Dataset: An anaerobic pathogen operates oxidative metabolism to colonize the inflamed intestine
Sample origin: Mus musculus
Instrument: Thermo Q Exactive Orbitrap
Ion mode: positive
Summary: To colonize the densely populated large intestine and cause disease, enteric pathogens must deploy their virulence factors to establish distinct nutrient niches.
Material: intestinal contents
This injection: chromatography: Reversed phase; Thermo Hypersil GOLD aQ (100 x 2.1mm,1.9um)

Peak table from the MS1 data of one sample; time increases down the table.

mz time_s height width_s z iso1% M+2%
254.077 71 9.5e5 3 - - -
375.151 71 1.6e6 3 1 22 -
331.125 71 1.1e6 8 - - -
226.082 71 8.8e5 6 - - -
245.150 72 6.1e6 3 1 13 -
204.123 72 5.8e6 3 1 11 -
247.129 72 3.9e6 2 1 13 -
375.187 72 1.6e6 2 - - -
236.113 72 9.9e5 4 - - -
231.098 72 5.3e6 2 1 9 -
258.109 72 3.4e6 3 1 11 -
356.155 72 1.7e6 9 - - -
233.077 72 9.9e5 3 - - -
256.093 72 1.9e6 2 - - -
188.092 72 1.5e6 5 - - -
291.082 72 1.1e6 3 - - -
137.046 74 4.4e6 4 1 5 -
259.129 75 3.0e6 3 1 11 -
229.155 75 8.2e6 6 1 11 -
274.092 75 6.5e6 4 1 13 -
124.039 75 5.6e6 4 1 7 -
208.064 76 2.1e6 3 1 8 -
210.061 76 1.4e6 3 1 9 -
160.061 77 4.7e6 3 1 7 -
126.137 78 7.5e6 4 - - -
291.082 78 1.4e6 3 1 10 -
303.119 78 5.0e6 3 1 12 -
312.111 78 1.1e6 3 - - -
133.032 79 2.6e6 3 1 6 5
393.286 80 1.4e6 2 1 22 -
98.512 80 8.8e5 12 - - -
126.137 81 9.0e6 2 - - -
219.134 81 1.6e6 5 1 13 -
222.656 81 1.4e6 3 2 19 -
228.146 81 1.2e6 3 1 12 -
392.130 82 6.2e6 3 1 17 -
173.092 82 3.4e6 4 1 8 -
230.114 82 2.3e6 3 1 10 -
361.172 83 8.1e6 2 1 16 3
417.187 83 3.0e6 2 1 19 -
364.135 83 1.4e6 3 - - -
303.155 83 1.0e6 2 - - -
274.103 83 1.7e6 2 1 13 -
158.118 83 1.7e6 2 1 10 -
236.113 83 9.5e5 3 - - -
105.068 83 3.8e6 2 - - -
421.157 83 2.1e6 2 1 18 -
349.135 83 2.0e6 2 - - -
365.139 83 1.8e6 1 1 13 -
389.167 83 1.2e6 3 - - -
405.162 83 1.0e6 3 - - -
260.631 83 8.8e5 2 - - -
334.124 83 7.9e6 2 1 12 -
507.157 83 2.6e6 3 1 18 -
128.071 83 1.2e6 2 - - -
363.151 83 8.9e5 3 - - -
192.118 84 8.0e6 2 2 18 -
280.139 84 2.0e6 3 - - -
264.134 84 1.7e6 2 - - -
478.178 84 1.3e6 3 - - -
449.151 84 1.1e6 2 - - -
144.605 84 6.2e6 2 - - -
288.203 84 6.2e6 2 1 12 -
175.119 84 3.8e6 2 - - -
180.100 84 3.0e6 2 2 17 -
173.129 84 2.8e6 2 - - -
272.658 84 1.5e6 3 - - -
244.129 84 5.1e6 2 1 13 -
166.073 84 3.7e6 2 - - -
391.146 84 1.6e6 3 1 23 -
295.157 84 1.5e6 2 - - -
231.134 84 1.3e6 2 - - -
244.621 84 1.2e6 2 - - -
196.072 84 1.2e6 2 - - -
414.714 84 1.2e6 2 - - -
370.197 84 1.1e6 2 - - -
306.130 84 9.4e5 2 - - -
320.109 84 9.1e5 2 - - -
225.632 84 9.1e5 2 - - -
252.145 84 8.8e5 2 - - -
220.101 84 8.7e5 2 - - -
97.029 84 8.7e5 3 - - -
194.632 84 9.1e6 2 2 17 -
182.081 84 7.8e6 2 1 9 -
189.124 84 7.7e6 2 1 11 -
247.129 84 7.3e6 2 1 10 -
301.151 84 6.7e6 2 1 13 -
174.118 84 5.7e6 2 2 18 -
446.152 84 5.2e6 2 1 18 -
153.041 84 4.6e6 2 - - -
195.124 84 4.1e6 2 2 18 -
175.108 84 4.1e6 2 - - -
374.240 84 4.1e6 2 1 15 -
159.113 84 3.9e6 2 2 19 -
187.624 84 3.8e6 2 2 19 -
388.255 84 3.4e6 2 1 24 -
258.109 84 3.1e6 3 1 13 -
331.161 84 3.0e6 2 1 15 -
190.108 84 2.9e6 2 - - -
375.151 84 2.7e6 2 1 22 -
143.118 84 2.6e6 2 - - -
359.192 84 2.4e6 2 - - -
202.119 84 2.3e6 2 1 21 -
188.092 84 2.3e6 2 - - -
231.140 84 2.3e6 2 2 22 -
244.093 84 2.2e6 2 - - -
290.135 84 2.1e6 2 - - -
345.177 84 2.1e6 2 - - -
202.623 84 2.0e6 2 2 24 -
186.118 84 2.0e6 2 - - -
302.135 84 2.0e6 2 - - -
86.097 84 1.9e6 2 - - -
432.173 84 1.9e6 2 - - -
347.156 84 1.8e6 2 - - -
254.077 84 1.8e6 2 - - -
326.182 84 1.8e6 2 - - -
274.140 84 1.7e6 2 - - -
356.193 84 1.6e6 2 - - -
154.098 84 1.6e6 2 - - -
147.113 84 1.6e6 2 - - -
126.066 84 1.6e6 2 - - -
409.182 84 1.6e6 2 - - -
242.114 84 1.6e6 2 - - -
320.145 84 1.4e6 2 - - -
256.093 84 1.4e6 2 - - -
146.093 84 1.4e6 2 - - -
430.193 84 1.4e6 2 - - -
269.113 84 1.3e6 2 - - -
258.145 84 1.3e6 2 - - -
178.600 84 1.3e6 2 - - -
343.161 84 1.2e6 2 - - -
384.188 84 1.2e6 2 - - -
287.135 84 1.2e6 2 - - -
130.086 84 1.2e6 2 - - -
319.140 84 1.2e6 2 - - -
262.140 84 1.2e6 2 - - -
286.140 84 1.2e6 2 - - -
348.140 84 1.1e6 2 - - -
462.183 84 1.1e6 3 - - -
373.172 84 1.1e6 2 - - -
171.113 84 1.1e6 2 - - -
198.087 84 1.1e6 2 - - -
422.250 84 1.1e6 2 - - -
288.659 84 1.0e6 2 - - -
404.214 84 1.0e6 2 - - -
309.075 84 1.0e6 2 - - -
316.684 84 1.0e6 2 - - -
364.198 84 9.9e5 2 - - -
202.597 84 9.6e5 2 - - -
163.595 84 9.6e5 2 - - -
266.125 84 9.6e5 2 - - -
226.119 84 9.6e5 2 - - -
186.124 84 9.5e5 2 - - -
243.122 84 9.3e5 2 - - -
435.172 84 9.1e5 2 - - -
289.139 85 7.5e6 2 1 13 -
104.053 85 7.2e6 2 - - -
166.121 85 6.7e6 2 2 20 -
491.247 85 6.4e6 2 1 18 8
140.034 85 5.5e6 2 - - -
259.129 85 4.6e6 2 - - -
160.061 85 4.5e6 2 - - -
245.113 85 4.3e6 3 1 11 -
245.077 85 4.2e6 2 - - -
274.092 85 4.0e6 2 1 10 -
216.626 85 3.8e6 2 2 19 -
113.034 85 3.8e6 2 - - -
347.229 85 3.7e6 2 1 16 -
345.141 85 3.4e6 2 1 15 -
204.134 85 3.1e6 3 - - -
331.125 85 3.0e6 2 1 14 -
375.224 85 2.6e6 2 - - -
317.218 85 2.5e6 2 - - -
215.139 85 2.5e6 2 - - -
227.103 85 2.5e6 2 - - -
256.129 85 2.4e6 2 - - -
285.156 85 2.2e6 2 - - -
341.174 85 2.0e6 2 3 37 -
389.239 85 2.0e6 2 - - -
273.119 85 1.9e6 2 - - -
315.166 85 1.8e6 2 - - -
461.272 85 1.6e6 2 - - -
205.071 85 1.5e6 3 - - -
222.645 85 1.5e6 2 - - -
208.064 85 1.5e6 2 - - -
430.157 85 1.5e6 2 - - -
151.058 85 1.5e6 1 - - -
116.071 85 1.4e6 2 - - -
126.055 85 1.4e6 2 - - -
291.082 85 1.4e6 2 - - -
112.039 85 1.3e6 2 - - -
102.055 85 1.3e6 2 - - -
314.092 85 1.3e6 2 - - -
327.130 85 1.2e6 2 - - -
322.080 85 1.2e6 2 - - -
208.635 85 1.2e6 3 - - -
332.145 85 1.2e6 2 - - -
521.173 85 1.1e6 3 - - -
286.097 85 1.1e6 1 - - -
356.155 85 1.1e6 3 - - -
